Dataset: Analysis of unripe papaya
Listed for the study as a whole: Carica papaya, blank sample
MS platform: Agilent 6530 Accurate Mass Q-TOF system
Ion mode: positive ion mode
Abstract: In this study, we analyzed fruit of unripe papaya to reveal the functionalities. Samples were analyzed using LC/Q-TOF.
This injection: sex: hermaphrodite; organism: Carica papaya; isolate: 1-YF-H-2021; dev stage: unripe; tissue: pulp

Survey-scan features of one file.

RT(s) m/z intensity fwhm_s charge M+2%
1411 191.163 1.3e4 7 1 -
1424 115.075 5.4e3 5 - -
1424 221.137 4.8e3 6 1 -
1443 163.075 7.6e4 13 1 1
1449 110.008 8.5e3 328 - -
1457 123.044 4.8e3 6 1 -
1457 239.127 2.6e5 7 1 2
1457 163.075 2.0e5 7 1 -
1457 261.109 5.9e4 9 1 2
1457 59.050 2.3e4 7 1 -
1458 117.091 2.8e4 7 - -
1458 277.083 1.2e4 10 1 11
1458 270.169 8.9e3 10 1 -
1464 206.146 4.5e3 7 1 -
1465 222.169 8.6e3 7 1 -
1465 87.044 1.5e4 7 - -
1466 205.143 3.6e4 7 - -
1479 163.129 5.2e3 44 - -
1486 274.273 1.6e4 5 1 -
1486 228.195 3.7e4 15 1 -
1493 192.138 4.9e3 6 - -
1499 237.111 6.1e3 7 - -
1509 239.127 1.0e4 56 - -
1509 151.034 5.1e3 69 - -
1512 261.109 4.9e3 56 - -
1516 387.178 4.4e3 5 - -
1519 223.063 4.6e3 6 - -
1521 272.256 4.4e3 6 1 -
1521 158.153 1.8e4 7 - -
1521 163.129 4.6e3 7 1 -
1522 237.111 2.1e4 6 - -
1522 115.075 1.2e4 7 1 -
1522 254.137 4.8e3 6 1 -
1529 163.130 4.7e3 50 1 -
1529 127.072 8.3e3 57 - -
1529 249.204 6.2e3 9 1 -
1533 219.186 1.4e4 6 1 -
1563 214.251 4.3e3 6 1 -
1566 281.100 5.3e3 6 - -
1566 418.220 5.0e4 8 - -
1566 409.159 1.6e4 7 - -
1566 446.234 7.6e3 7 - -
1566 432.233 6.1e3 7 - -
1566 387.178 3.8e5 5 1 4
1566 404.205 3.6e5 6 1 4
1566 425.133 2.7e4 7 1 -
1566 267.121 1.6e4 6 1 -
1566 431.214 6.1e3 8 - -
1567 445.230 2.7e4 6 - -
1567 419.223 1.3e4 7 - -
1567 121.064 9.9e3 5 1 -
1567 513.242 8.8e3 8 - -
1567 105.069 8.2e3 6 - -
1567 369.167 5.1e3 6 - -
1568 178.121 5.2e3 6 1 -
1571 109.998 7.0e3 5 - -
1573 230.226 3.3e4 4 1 -
1573 127.060 6.5e3 5 - -
1574 163.059 6.3e3 4 - -
1575 151.020 4.6e3 4 - -
1576 387.178 1.4e4 3 - -
1578 163.130 4.4e3 28 - -
1578 163.074 6.8e3 20 - -
1581 239.126 6.9e3 20 - -
1582 151.034 5.1e3 14 - -
1584 127.072 8.0e3 305 - -
1594 387.177 1.5e4 5 1 -
1594 409.158 4.5e3 5 1 -
1594 425.132 4.2e3 4 1 -
1599 239.127 6.5e3 3 - -
1603 151.034 4.9e3 57 - -
1605 239.127 6.4e3 8 - -
1611 163.074 6.1e3 49 1 -
1614 239.127 6.6e3 10 1 -
1616 177.054 1.1e4 6 - -
1617 149.023 6.9e3 6 - -
1617 223.096 5.3e3 6 - -
1621 387.179 8.4e3 8 1 -
1632 327.006 1.5e4 7 1 93
1632 331.000 4.7e3 7 - -
1640 239.128 6.3e3 49 - -
1653 151.035 4.5e3 37 - -
1654 163.075 6.4e3 38 - -
1657 219.194 1.2e4 6 1 -
1658 107.071 8.3e3 5 1 -
1658 236.221 5.0e3 6 1 -
1662 163.131 4.9e3 53 - -
1665 432.238 2.2e4 5 1 5
1665 520.340 4.4e3 6 - -
1665 433.239 5.8e3 3 - -
1665 415.211 2.3e4 5 1 -
1665 446.254 6.2e3 5 1 -
1678 111.117 7.2e3 6 1 -
1678 129.127 1.4e4 7 - -
1685 520.336 2.7e4 5 - -
1685 521.341 8.4e3 5 1 -
1695 110.008 6.4e3 121 - -
1715 200.171 4.6e3 6 - -
1716 285.153 4.7e3 7 1 -
1716 69.070 4.5e3 6 - -
